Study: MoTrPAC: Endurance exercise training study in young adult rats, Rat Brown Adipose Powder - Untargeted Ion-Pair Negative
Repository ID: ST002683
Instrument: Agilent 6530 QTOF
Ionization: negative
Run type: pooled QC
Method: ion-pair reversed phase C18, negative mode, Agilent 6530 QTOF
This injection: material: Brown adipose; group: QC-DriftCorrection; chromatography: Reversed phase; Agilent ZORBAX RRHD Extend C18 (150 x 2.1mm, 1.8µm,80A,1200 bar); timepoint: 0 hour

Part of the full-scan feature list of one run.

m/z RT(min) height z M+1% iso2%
1056.041 8.00 2.7e3 - - -
450.994 8.00 2.3e3 - - -
1065.041 8.02 8.5e3 1 47 -
1102.031 8.02 7.3e3 1 54 -
368.996 8.02 7.3e3 - - -
817.000 8.02 7.2e3 1 39 -
446.934 8.02 6.2e3 - - -
444.983 8.02 5.6e3 - - -
447.950 8.02 3.9e3 - - -
801.988 8.02 3.8e3 1 38 -
795.974 8.02 3.8e3 1 27 -
516.999 8.02 3.5e3 - - -
78.954 8.02 3.0e3 - - -
376.092 8.02 2.6e3 - - -
453.967 8.02 2.5e3 - - -
780.120 8.02 2.1e3 1 41 -
1069.057 8.02 2.1e3 2 112 -
1117.039 8.03 8.7e3 1 54 -
832.008 8.03 5.1e3 - - -
748.032 8.03 4.8e3 - - -
810.982 8.03 4.4e3 - - -
462.962 8.03 3.4e3 - - -
466.003 8.03 2.6e3 - - -
516.958 8.03 2.6e3 - - -
1124.012 8.03 2.3e3 - - -
532.007 8.05 2.8e3 1 27 -
981.018 8.10 3.9e3 - - -
983.994 8.12 5.4e3 1 27 -
301.981 8.12 2.5e3 - - -
124.984 8.13 2.4e3 - - -
214.182 8.15 3.3e3 - - -
219.978 8.20 4.2e3 - - -
383.984 8.20 2.1e3 - - -
161.914 8.23 3.6e3 - - -
306.051 8.23 2.1e3 - - -
141.017 8.27 2.7e3 - - -
463.010 8.27 2.1e3 - - -
243.900 8.30 2.4e3 - - -
225.927 8.32 4.8e3 - - -
381.009 8.32 3.5e3 - - -
